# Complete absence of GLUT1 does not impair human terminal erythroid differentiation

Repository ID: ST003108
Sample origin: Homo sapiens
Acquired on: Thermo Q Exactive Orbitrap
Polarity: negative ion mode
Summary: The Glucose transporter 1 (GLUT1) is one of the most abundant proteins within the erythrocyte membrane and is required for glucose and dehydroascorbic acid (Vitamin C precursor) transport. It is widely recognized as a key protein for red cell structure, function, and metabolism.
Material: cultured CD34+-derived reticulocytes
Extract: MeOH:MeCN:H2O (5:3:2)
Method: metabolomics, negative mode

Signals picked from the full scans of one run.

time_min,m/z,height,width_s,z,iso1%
1.74,172.9931,5.8e4,23,-,-
1.74,225.0071,5.3e4,2,-,-
1.74,239.1285,1.6e4,4,-,-
1.74,195.1382,1.0e4,3,-,-
1.74,118.9253,1.0e4,3,-,-
1.74,313.1656,8.7e3,4,-,-
1.74,345.1553,8.0e3,4,-,-
1.74,141.1272,7.4e3,3,-,-
1.74,149.0596,7.3e3,4,-,-
1.74,106.0395,7.2e3,6,-,-
1.74,76.9683,7.2e3,4,-,-
1.74,148.9485,6.3e3,11,-,-
1.74,240.9813,5.8e3,14,-,-
1.74,226.0065,5.8e3,3,-,-
1.74,307.1551,5.0e3,3,-,-
1.74,159.0835,4.8e3,3,-,-
1.74,162.9641,3.8e3,6,-,-
1.74,161.9344,3.6e3,5,-,-
1.74,311.1499,3.5e3,4,-,-
1.74,150.9458,3.1e3,8,-,-
1.74,180.9252,2.9e3,5,-,-
1.74,242.9430,2.5e3,9,-,-
1.74,113.9248,2.4e3,12,-,-
1.75,187.1330,4.2e4,4,1,10
1.75,253.1442,2.3e4,3,-,-
1.75,228.1600,2.2e4,2,-,-
1.75,224.0923,1.4e4,2,-,-
1.75,247.1368,1.0e4,4,-,-
1.75,183.1381,6.2e3,3,-,-
1.75,253.1056,5.3e3,5,-,-
1.75,323.1494,4.3e3,3,-,-
1.75,164.9261,4.3e3,6,-,-
1.75,129.0158,2.4e3,4,-,-
1.76,227.9893,3.4e4,2,-,-
1.76,226.9940,2.6e4,2,-,-
1.76,197.1176,1.3e4,5,-,-
1.76,335.1013,8.5e3,3,-,-
1.76,267.1601,4.7e3,3,-,-
1.76,209.1540,4.4e3,4,-,-
1.76,319.1945,4.3e3,2,-,-
1.76,156.0654,3.2e3,13,-,-
1.77,243.1598,3.6e4,2,-,-
1.77,241.1442,3.2e4,4,-,-
1.77,248.0796,2.2e4,2,-,-
1.77,157.0678,1.1e4,4,-,-
1.77,261.1526,1.1e4,3,-,-
1.77,259.1548,1.1e4,3,-,-
1.77,209.0810,8.3e3,4,-,-
1.77,206.8971,7.8e3,11,-,-
1.77,185.1537,6.2e3,9,-,-
1.77,155.1429,6.1e3,5,-,-
1.77,161.0628,5.5e3,4,-,-
1.77,431.2284,5.1e3,3,-,-
1.77,197.1539,4.8e3,5,-,-
1.77,169.0648,3.5e3,14,-,-
1.77,283.1180,2.7e3,5,-,-
1.78,327.1813,3.4e4,2,1,19
1.78,242.0050,1.9e4,2,-,-
1.78,307.0525,1.6e4,8,1,26
1.78,295.1548,1.5e4,2,-,-
1.78,267.1225,8.4e3,4,-,-
1.78,324.0551,8.3e3,6,-,-
1.78,359.0111,8.1e3,6,-,-
1.78,234.9235,7.8e3,8,-,-
1.78,380.0506,6.3e3,5,-,-
1.78,163.0752,5.9e3,2,-,-
1.78,223.1336,5.7e3,6,-,-
1.78,138.9091,5.4e3,17,-,-
1.78,246.9810,4.5e3,3,-,-
1.78,150.9876,4.1e3,7,-,-
1.78,443.0398,4.0e3,5,-,-
1.78,148.9788,3.9e3,4,-,-
1.78,108.0440,3.6e3,4,-,-
1.78,596.1009,3.2e3,19,-,-
1.78,264.9343,3.2e3,4,-,-
1.78,321.0681,3.1e3,3,-,-
1.78,250.1445,2.2e3,4,-,-
1.78,300.0431,4.3e4,5,-,-
1.78,201.1124,3.2e4,3,-,-
1.78,353.0317,2.9e4,5,1,21
1.78,301.1208,2.0e4,2,-,-
1.78,118.9254,1.8e4,3,-,-
1.78,175.0785,1.7e4,5,-,-
1.78,92.9997,1.3e4,16,-,-
1.78,363.0604,9.5e3,4,-,-
1.78,163.0785,8.5e3,5,-,-
1.78,125.0958,7.8e3,3,-,-
1.78,375.0403,7.4e3,7,-,-
1.78,209.0036,4.4e3,7,-,-
1.78,118.0396,4.3e3,4,-,-
1.78,286.9372,4.2e3,5,-,-
1.78,177.0943,4.1e3,4,-,-
1.78,169.1587,3.9e3,3,-,-
1.78,226.9865,3.5e3,6,-,-
1.78,209.0844,3.4e3,3,-,-
1.78,123.0073,2.4e3,4,-,-
1.79,367.0315,4.8e4,5,1,17
1.79,301.0408,3.4e4,5,-,-
1.79,201.1487,1.8e4,4,-,-
1.79,381.0472,1.0e4,6,-,-
